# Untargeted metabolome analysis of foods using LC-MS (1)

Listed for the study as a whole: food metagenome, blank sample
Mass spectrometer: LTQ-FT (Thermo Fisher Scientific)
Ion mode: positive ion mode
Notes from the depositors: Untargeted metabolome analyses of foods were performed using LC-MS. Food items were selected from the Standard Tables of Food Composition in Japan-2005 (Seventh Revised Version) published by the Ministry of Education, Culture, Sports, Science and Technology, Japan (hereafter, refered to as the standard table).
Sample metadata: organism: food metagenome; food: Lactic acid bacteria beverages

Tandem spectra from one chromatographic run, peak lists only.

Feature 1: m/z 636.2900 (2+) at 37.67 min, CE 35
strong (>30%): 622.2448 627.0660 650.2858 707.4899 832.5402
medium (5-30%): 212.1401 229.2457 422.3053 440.2457 478.4027 513.2842 519.1553 522.3388 565.3826 618.4643 794.5783 1025.6390 1037.7759

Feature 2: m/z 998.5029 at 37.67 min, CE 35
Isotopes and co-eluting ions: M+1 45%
strong (>30%): 570.4385 571.5027 658.4647 865.4728 866.4790
medium (5-30%): 524.3783 525.3440 657.4263 752.9756 787.5809 847.7235 848.5619 981.5306
weak (<5%): 474.3825 735.3324 753.6826 786.4148 838.6732

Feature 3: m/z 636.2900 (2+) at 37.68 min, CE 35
strong (>30%): 513.5897 622.2949 627.4040 650.3644 794.4609 832.4067
medium (5-30%): 422.2982 440.2281 478.2777 565.3007 604.4341 618.7900 623.2936 651.5162 707.4633 833.5189 1026.4280 1124.7517

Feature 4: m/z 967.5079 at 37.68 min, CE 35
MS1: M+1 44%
strong (>30%): 836.5095 837.4745
medium (5-30%): 569.4147 570.4003 606.3058 626.2931 627.4108 628.4269 705.3398 722.4096 723.3950 755.4883 756.4013 818.3545 835.6511 950.6079 951.5471 952.5535

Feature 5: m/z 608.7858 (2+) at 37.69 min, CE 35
strong (>30%): 500.8219 518.8203 527.7612
medium (5-30%): 415.3054 416.6395 425.7328 497.8161 506.8683 509.8385 590.8784 599.6465 680.3012 750.1663 802.4572 832.5897 850.5952 994.2964 1012.6003

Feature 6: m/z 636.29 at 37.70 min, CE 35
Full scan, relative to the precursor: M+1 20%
strong (>30%): 478.2486 565.3500 618.5093 622.3101
medium (5-30%): 212.0389 228.9456 422.2912 440.1418 474.0934 513.3561 522.6094 537.2776 544.0019 548.0655 602.9522 604.4706 611.4888 627.4266

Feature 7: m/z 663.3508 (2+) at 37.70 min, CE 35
strong (>30%): 865.5875 897.5571 1179.6616
medium (5-30%): 429.1793 461.4637 521.1588 572.8982 574.3935 581.2846 582.0815 642.4690 654.4775 752.3637 796.1678 979.6494 984.5479 1161.5571
weak (<5%): 550.0107

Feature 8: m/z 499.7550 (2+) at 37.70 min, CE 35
strong (>30%): 429.2635 433.2375 570.4352 752.4552 865.5117
medium (5-30%): 247.0577 342.1446 419.3020 473.3415 481.5188 490.6277 569.8057 657.3835 866.6083
weak (<5%): 213.0488 526.3244 552.4079 847.4295

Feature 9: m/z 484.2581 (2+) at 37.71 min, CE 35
strong (>30%): 835.4660 836.4699
medium (5-30%): 342.1097 475.5545 569.4271 612.5504 626.3568 722.3579 755.3352 817.4182
weak (<5%): 213.0936 246.1541 399.2547 418.1587 472.3055 627.4750 723.5083

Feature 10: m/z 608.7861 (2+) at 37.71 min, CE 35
strong (>30%): 518.7736 527.7451 1012.4896
medium (5-30%): 188.0628 415.3567 416.5828 425.9229 485.8109 500.7615 506.9466 509.7829 590.8855 784.4082 795.4651 802.3565 832.3911 850.5547 994.5364

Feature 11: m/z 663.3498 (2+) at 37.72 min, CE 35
strong (>30%): 865.5213 1179.6948
medium (5-30%): 429.2521 461.1722 520.9771 574.3010 581.2316 590.3581 654.3010 752.4621 897.6522 979.6008 984.6568 1161.6243
weak (<5%): 246.2018 342.2323 582.2838 645.2846

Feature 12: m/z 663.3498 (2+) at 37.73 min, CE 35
strong (>30%): 865.4804 897.5393 1179.6355 1180.5820
medium (5-30%): 429.2964 461.2870 520.9793 574.3187 581.3471 590.4291 645.7445 654.5647 752.4841 866.5903 898.5779 979.5827 984.6177 1161.6224

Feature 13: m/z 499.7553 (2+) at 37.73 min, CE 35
strong (>30%): 429.2118 433.2143 570.2584 752.3889 865.5162
medium (5-30%): 247.1035 419.3199 473.0494 490.8499 526.3672 657.3911 866.5210
weak (<5%): 213.1259 342.1829 434.3612 490.1700 753.4315 847.4736

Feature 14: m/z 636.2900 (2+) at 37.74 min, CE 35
strong (>30%): 618.8601 622.3738 627.0970 650.3674 707.3250 832.4605
medium (5-30%): 422.3431 440.1870 513.2906 565.3444 579.8409 604.3554 618.0490 794.4015 814.4908 1025.3854 1043.6322 1124.6199

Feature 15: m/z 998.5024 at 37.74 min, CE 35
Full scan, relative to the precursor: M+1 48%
strong (>30%): 570.3921 571.3730 658.3701 866.5370 867.4851
medium (5-30%): 524.3083 572.3694 657.3673 659.3602 753.4216 754.4363 787.3960 788.4198 848.4662 849.4918 865.6434 981.6393 982.5204

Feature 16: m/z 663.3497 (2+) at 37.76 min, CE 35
strong (>30%): 865.4482 897.5530 1179.5664
medium (5-30%): 429.2854 461.3282 520.9642 574.3712 581.2680 590.3478 645.5920 752.4190 979.5550 984.5013 1040.8151 1080.5145 1161.6226
weak (<5%): 548.3268 879.5276

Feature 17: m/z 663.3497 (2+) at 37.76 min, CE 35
strong (>30%): 865.4699 897.5774 1179.5803
medium (5-30%): 429.2611 461.2296 520.9523 574.3721 581.3034 590.2671 654.6426 752.4668 866.6258 898.4839 979.5129 984.5386 985.6407 1161.6520 1180.6729

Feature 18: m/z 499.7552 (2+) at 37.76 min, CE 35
strong (>30%): 429.2658 433.1983 570.3304 752.4113 865.4587
medium (5-30%): 213.0119 247.2049 342.1393 419.2731 490.7198 657.4774 847.5520 866.5612
weak (<5%): 424.2839 434.0130 473.4096 526.2952 786.2685

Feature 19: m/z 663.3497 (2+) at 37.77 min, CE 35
strong (>30%): 865.4449 866.4940 1179.5889 1180.6006
medium (5-30%): 429.2532 461.2396 521.0856 574.3307 581.5804 590.6620 654.5749 752.4103 753.4144 897.5651 898.5142 984.4946 985.5515 1162.6993

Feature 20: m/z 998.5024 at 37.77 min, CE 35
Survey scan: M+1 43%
strong (>30%): 570.3540 571.4204 866.5222 867.5049
medium (5-30%): 572.4380 657.3373 658.3698 659.3813 735.8878 754.4962 761.3055 787.4934 788.5330 848.4373 849.5480 865.5499 981.8936 982.6134

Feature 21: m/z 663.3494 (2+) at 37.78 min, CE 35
strong (>30%): 865.5089 1179.5891
medium (5-30%): 429.2293 461.2408 521.0107 574.2694 581.4404 590.4237 645.8271 752.4317 866.5183 897.5203 898.5320 979.5366 984.5731 1080.5294 1180.5990
weak (<5%): 1161.6049

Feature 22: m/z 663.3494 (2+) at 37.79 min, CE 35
strong (>30%): 865.4856 866.4870 1179.5800 1180.6050
medium (5-30%): 429.2323 461.2376 462.2883 521.0438 574.3631 581.7050 752.4468 753.5248 897.5246 898.5958 984.5609 985.5352 1162.5632 1181.7153

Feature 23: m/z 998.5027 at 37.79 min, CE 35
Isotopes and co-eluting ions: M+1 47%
strong (>30%): 570.3541 571.3966 658.4043 866.4325 867.4669
medium (5-30%): 525.3429 572.4700 657.4215 659.4814 753.4176 787.3395 788.5475 847.5671 848.5101 849.6257 981.4797 982.4858
weak (<5%): 524.2822

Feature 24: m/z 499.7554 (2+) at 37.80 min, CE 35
strong (>30%): 429.2238 433.4362 570.3619 752.4120 865.4819 866.4802
medium (5-30%): 247.1262 342.0982 419.4684 430.2610 473.2012 490.7141 491.4078 526.3563 571.3341 657.3964 753.5126
weak (<5%): 213.0360

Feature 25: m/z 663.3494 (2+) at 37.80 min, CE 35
strong (>30%): 866.5200 867.5154 1180.5142 1181.6221
medium (5-30%): 461.2585 462.2829 521.2995 582.4279 646.6146 655.1931 753.5991 865.5005 898.5978 899.5271 985.5428 986.6949 1163.5227 1182.6696

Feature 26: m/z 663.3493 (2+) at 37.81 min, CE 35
strong (>30%): 461.2382 865.5540 866.5169 897.5130 1179.6041 1180.6240
medium (5-30%): 429.3835 462.3331 521.1392 574.4175 581.5939 590.5188 654.6301 752.4118 898.5771 984.5034 985.6247 1162.6426

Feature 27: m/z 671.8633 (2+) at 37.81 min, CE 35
strong (>30%): 591.1752 653.3703 659.3459 764.0545 837.4039 838.1157 886.1536
medium (5-30%): 600.0533 611.3005 614.5582 652.0610 655.6380 657.6708 660.1179 662.6774 801.8628 823.8287 841.5715

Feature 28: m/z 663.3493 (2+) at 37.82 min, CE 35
strong (>30%): 866.5687 1180.6663 1181.6445
medium (5-30%): 429.1638 461.2328 462.2455 521.2802 591.0567 654.7705 753.3959 865.6248 867.5888 897.7222 898.5587 899.6492 985.5369 1163.7255 1179.6454

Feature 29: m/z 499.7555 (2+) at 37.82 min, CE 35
strong (>30%): 429.1751 433.2428 570.4196 752.4384 865.5413 866.5025
medium (5-30%): 213.0712 247.1726 342.1680 419.2117 419.8153 430.2511 433.8918 473.2855 490.9814 571.5000 657.3455 753.4807

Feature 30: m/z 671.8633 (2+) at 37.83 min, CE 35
strong (>30%): 659.0911 837.5674 838.5894
medium (5-30%): 341.1733 493.3848 524.5972 558.6977 611.6462 623.7067 644.2466 644.9449 649.9443 653.5001 751.3290 774.4733 816.9362 886.0156 886.6789
